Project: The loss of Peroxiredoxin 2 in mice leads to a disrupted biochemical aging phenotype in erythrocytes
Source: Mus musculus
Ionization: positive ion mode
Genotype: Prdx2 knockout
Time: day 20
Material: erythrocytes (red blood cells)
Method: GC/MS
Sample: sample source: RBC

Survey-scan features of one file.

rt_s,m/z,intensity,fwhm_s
877,339.7,5.9e4,3
878,71.6,6.9e4,1
878,203.3,6.7e4,3
879,134.1,1.1e5,1
879,118.6,9.6e4,1
879,117.1,9.5e4,1
879,249.0,9.0e4,1
879,222.2,7.0e4,2
879,220.1,6.3e4,1
879,95.5,1.9e5,1
879,176.2,7.6e4,1
879,97.2,7.4e4,3
879,132.2,5.9e4,1
880,71.1,6.6e4,2
880,145.9,1.3e5,3
881,205.8,1.8e5,2
882,325.1,1.5e5,3
882,450.2,1.3e5,2
882,463.3,1.1e5,2
882,401.1,8.4e4,2
882,304.4,6.3e4,2
882,357.2,2.3e5,1
882,356.3,2.2e5,2
882,249.1,2.0e5,2
882,342.2,1.9e5,3
882,344.5,1.6e5,1
882,371.3,1.5e5,2
882,465.3,1.0e5,2
882,236.3,8.0e4,2
882,62.1,7.3e4,2
882,364.2,5.9e4,2
883,114.1,2.4e5,2
883,372.2,2.3e5,2
883,100.3,2.1e5,2
883,60.1,1.8e5,2
883,289.3,1.7e5,2
883,312.3,1.4e5,2
883,448.5,1.1e5,2
883,88.1,1.0e5,2
883,336.3,7.2e4,1
883,180.2,2.7e5,2
883,140.2,2.3e5,2
883,210.2,2.1e5,1
883,315.3,1.8e5,1
883,430.3,1.7e5,1
883,297.4,1.2e5,2
883,271.3,1.2e5,2
883,316.3,1.2e5,2
883,240.2,1.2e5,2
883,239.3,1.1e5,2
883,441.9,1.1e5,2
883,251.2,1.1e5,2
883,87.2,1.0e5,2
883,269.2,9.8e4,2
883,298.3,9.5e4,2
883,350.4,8.8e4,2
883,270.3,8.3e4,2
883,304.1,7.5e4,1
883,318.5,7.2e4,2
883,266.1,7.1e4,4
883,168.2,2.7e5,2
883,242.3,2.6e5,1
883,184.2,2.6e5,1
883,212.1,2.5e5,2
883,351.2,2.5e5,2
883,324.5,2.5e5,2
883,272.8,2.5e5,1
883,323.7,2.5e5,1
883,314.4,2.4e5,2
883,457.0,2.3e5,1
883,182.2,2.2e5,2
883,300.4,2.1e5,2
883,258.4,2.0e5,2
883,243.2,2.0e5,1
883,253.3,2.0e5,1
883,284.3,1.9e5,1
883,429.1,1.9e5,10
883,303.4,1.8e5,1
883,363.7,1.7e5,1
883,287.3,1.7e5,2
883,65.2,1.6e5,1
883,244.2,1.6e5,2
883,226.2,1.4e5,1
883,250.2,1.4e5,2
883,350.1,1.3e5,2
883,225.2,1.3e5,1
883,288.3,1.3e5,2
883,362.6,1.3e5,1
883,101.9,1.3e5,3
883,270.9,1.2e5,2
883,364.7,1.2e5,2
883,347.0,1.2e5,1
883,285.2,1.1e5,1
883,455.1,1.0e5,1
883,425.4,1.0e5,1
883,317.4,9.2e4,2
883,349.4,9.2e4,1
883,431.3,8.6e4,2
883,441.2,7.9e4,2
883,64.4,7.9e4,1
883,322.2,7.4e4,2
883,291.2,6.4e4,1
883,321.2,6.1e4,1
883,290.1,5.8e4,1
884,211.2,2.3e5,2
884,323.0,1.2e5,2
884,102.3,1.2e5,1
884,295.1,1.1e5,2
884,252.5,1.0e5,2
884,298.9,9.1e4,2
884,224.3,7.7e4,2
884,268.2,7.3e4,2
884,338.2,7.0e4,2
884,454.2,6.9e4,2
884,52.3,6.7e4,2
884,347.6,6.3e4,2
884,267.7,9.5e4,3
884,194.0,1.2e5,1
884,428.6,9.4e4,3
884,279.4,6.2e4,3
885,148.8,6.0e4,2
885,280.1,1.0e5,7
885,328.0,1.0e5,2
885,314.9,6.0e4,2
885,248.7,9.8e4,2
885,218.8,8.2e4,2
886,118.2,6.0e4,1
886,339.9,6.6e4,4
887,416.0,6.1e4,2
887,415.3,8.4e4,3
887,144.7,6.0e4,3
887,280.5,2.7e5,1
887,83.2,7.0e4,1
888,415.0,1.1e5,3
888,204.7,1.0e5,5
888,54.7,7.7e4,1
888,251.1,7.0e4,2
888,204.1,9.5e4,1
888,324.6,9.3e4,2
888,205.9,1.6e5,2
888,297.1,8.3e4,1
889,429.1,1.4e5,5
889,77.4,7.4e4,1
889,219.2,7.2e4,1
889,297.4,7.1e4,2
889,163.1,6.9e4,1
889,115.1,6.5e4,2
890,210.0,9.5e4,2
890,279.8,9.2e4,3
890,97.1,6.8e4,1
890,295.3,6.1e4,1
890,280.2,7.7e4,2
890,129.3,6.0e4,2
890,220.7,9.1e4,2
890,134.7,8.6e4,2
890,204.4,9.7e4,5
891,266.1,9.3e4,2
891,249.1,9.2e4,1
891,210.2,7.3e4,7
891,239.1,6.5e4,2
891,145.7,7.4e4,2
891,96.9,7.3e4,4
891,251.2,6.0e4,2
892,97.4,6.3e4,2
892,219.4,7.1e4,2
892,203.8,6.9e4,2
892,205.5,1.4e5,2
892,145.1,7.8e4,2
893,132.8,1.5e5,2
893,128.7,9.6e4,2
893,93.2,8.0e4,1
893,324.1,5.9e4,3
893,324.8,1.2e5,5
893,94.9,6.6e4,1
893,280.6,2.5e5,2
893,429.5,1.3e5,1
893,343.1,1.0e5,4
893,205.3,1.5e5,9
893,77.1,8.2e4,1
893,222.1,7.3e4,1
894,329.0,7.0e4,3
894,356.1,6.7e4,2
894,132.1,6.0e4,2
894,205.9,2.1e5,8
894,340.4,1.4e5,3
894,194.3,7.2e4,1
895,430.1,7.0e4,3
895,203.4,6.4e4,2
895,190.1,9.0e4,2
895,76.6,7.6e4,2
895,57.0,6.8e4,2
896,249.0,8.6e4,2
897,117.0,7.0e4,2
897,179.1,6.7e4,1
897,203.6,6.3e4,1
897,325.1,1.7e5,8
897,222.1,7.1e4,1
898,204.2,1.0e5,3
898,357.1,7.1e4,4
898,251.1,7.8e4,2
898,328.1,8.0e4,5
898,430.1,9.1e4,2
898,203.0,7.6e4,1
898,253.1,7.0e4,1
898,188.5,6.4e4,2
899,326.0,8.5e4,2
899,339.4,6.7e4,1
900,284.3,9.7e4,1
900,57.1,7.4e4,2
900,189.0,6.8e4,2
900,146.3,1.1e5,2
900,119.0,8.3e4,5
900,343.4,7.6e4,4
900,431.1,6.9e4,2
900,103.0,6.5e4,1
900,72.2,1.4e5,4
901,279.3,9.3e4,2
901,121.1,6.2e4,2
901,266.1,6.5e4,4
901,205.0,1.2e5,3
901,95.1,9.8e4,3
901,59.1,8.1e4,1
901,344.1,6.1e4,2
901,220.3,7.2e4,4
901,164.8,6.1e4,1
902,354.5,6.3e4,4
902,132.1,7.7e4,3
902,219.1,6.3e4,5
902,324.6,8.4e4,6
902,295.2,7.9e4,4
902,134.0,7.4e4,3
902,431.2,6.9e4,4
902,313.0,6.7e4,2
903,135.0,1.2e5,4
903,251.1,7.8e4,5
903,204.3,6.4e4,2
903,429.1,2.0e5,6
903,415.2,1.2e5,3
903,81.2,6.8e4,2
903,179.1,5.8e4,3
903,222.3,7.1e4,2
903,131.1,6.6e4,3
903,135.3,6.0e4,3
904,340.1,9.5e4,3
904,343.1,1.3e5,1
904,205.3,1.4e5,2
904,176.3,6.9e4,1
904,250.9,6.7e4,6
904,103.0,6.3e4,2
904,146.4,9.6e4,1
904,85.2,6.7e4,1
904,299.3,6.1e4,1
904,357.0,5.9e4,5
905,266.0,8.1e4,1
905,189.8,7.8e4,1
905,276.3,7.0e4,2
905,253.2,6.7e4,1
905,71.1,6.1e4,3
905,119.0,8.6e4,1
905,280.5,1.7e5,2
905,210.2,6.8e4,2
905,268.1,6.7e4,2
906,72.1,1.6e5,7
906,280.2,1.6e5,2
906,249.1,1.3e5,3
906,145.3,7.2e4,3
906,354.6,7.6e4,2
906,162.4,6.0e4,1
906,149.1,8.2e4,2
906,223.1,6.2e4,2
906,356.1,7.9e4,1
906,430.1,7.5e4,3
906,96.9,6.9e4,6
907,96.4,1.4e5,4
907,163.1,7.6e4,1
908,326.1,9.1e4,2
908,204.4,8.0e4,2
908,401.1,7.2e4,3
908,266.6,1.2e5,2
908,177.1,1.1e5,3
908,210.1,7.2e4,2
908,118.8,6.9e4,1
909,203.3,6.7e4,3
909,251.3,6.3e4,2
909,220.3,9.2e4,1
909,357.1,7.1e4,2
909,355.2,1.7e5,2
909,265.1,1.5e5,4
909,280.0,9.1e4,2
909,59.3,8.9e4,2
909,165.0,7.2e4,1
909,175.7,6.2e4,2
910,266.0,6.3e4,2
910,130.7,7.9e4,1
910,54.8,6.6e4,2
910,131.6,6.3e4,1
910,253.2,6.1e4,1
910,340.2,9.1e4,2
910,119.1,8.2e4,2
910,188.8,5.9e4,4
911,221.1,1.9e5,2
911,192.1,1.2e5,11
911,194.1,8.0e4,2
911,55.2,5.9e4,2
911,430.1,8.6e4,5
911,146.4,1.3e5,2
911,205.3,1.5e5,1
912,72.5,2.4e5,4
912,325.9,1.1e5,2
912,189.7,6.1e4,2
912,203.2,6.2e4,2
912,132.7,1.4e5,2
912,135.1,1.2e5,3
912,354.4,6.4e4,1
912,162.6,5.9e4,3
912,280.4,2.1e5,6
912,77.0,1.1e5,1
913,326.3,9.7e4,3
913,264.5,6.5e4,2
913,78.1,6.3e4,3
913,269.1,7.1e4,2
913,328.0,9.6e4,1
914,131.1,6.0e4,2
914,205.8,2.4e5,2
914,204.2,7.4e4,4
914,266.1,6.6e4,1
914,204.7,1.1e5,1
914,72.0,9.5e4,2
914,416.1,6.3e4,3
914,196.5,6.0e4,2
914,339.7,5.9e4,3
915,428.5,7.8e4,1
915,146.1,6.5e4,3
915,489.1,6.4e4,1
915,146.4,1.0e5,2
915,161.0,8.8e4,1
915,163.1,7.2e4,3
915,205.1,2.0e5,5
915,431.3,6.4e4,2
915,128.8,5.8e4,1
916,77.0,6.8e4,2
916,324.5,1.1e5,4
916,59.1,1.0e5,9
916,339.0,5.8e4,5
916,176.0,9.8e4,2
916,194.2,7.9e4,3
916,195.1,6.7e4,1
916,179.2,6.2e4,4
917,119.0,1.2e5,2
917,131.1,7.5e4,3
917,328.0,6.8e4,4
917,205.7,1.8e5,2
917,416.1,7.9e4,2
917,203.2,7.5e4,2
917,132.2,7.3e4,4
917,252.9,6.1e4,2
917,250.0,5.9e4,2
917,401.0,7.5e4,10
918,72.3,2.6e5,1
918,248.9,8.0e4,4
918,428.7,1.2e5,1
918,295.1,7.3e4,2
918,97.1,5.9e4,4
919,95.5,9.5e4,1
919,223.1,6.0e4,2
919,203.9,5.9e4,8
919,71.9,1.5e5,1
919,220.4,6.5e4,2
919,145.0,7.9e4,1
919,95.2,6.5e4,4
919,103.1,6.2e4,3
920,96.7,1.0e5,3
920,326.1,9.4e4,2
920,176.0,6.0e4,2
920,203.1,6.2e4,2
920,343.1,1.3e5,2
920,253.2,7.3e4,2
921,55.2,8.0e4,4
921,71.1,5.8e4,3
921,131.1,5.8e4,2
921,249.2,7.9e4,3
921,194.2,6.5e4,2
921,103.0,6.5e4,6
921,132.7,1.3e5,2
921,192.5,1.1e5,2
922,265.0,1.3e5,2
922,205.7,2.2e5,4
922,195.2,7.0e4,2
922,297.0,6.3e4,2
922,210.1,7.3e4,3
922,222.2,5.9e4,1
922,343.2,1.4e5,1
922,279.5,6.7e4,2
923,248.9,7.4e4,2
923,78.1,6.6e4,2
923,131.9,5.9e4,4
923,268.1,6.4e4,2
923,220.6,1.1e5,2
923,312.6,6.5e4,2
923,284.2,6.4e4,3
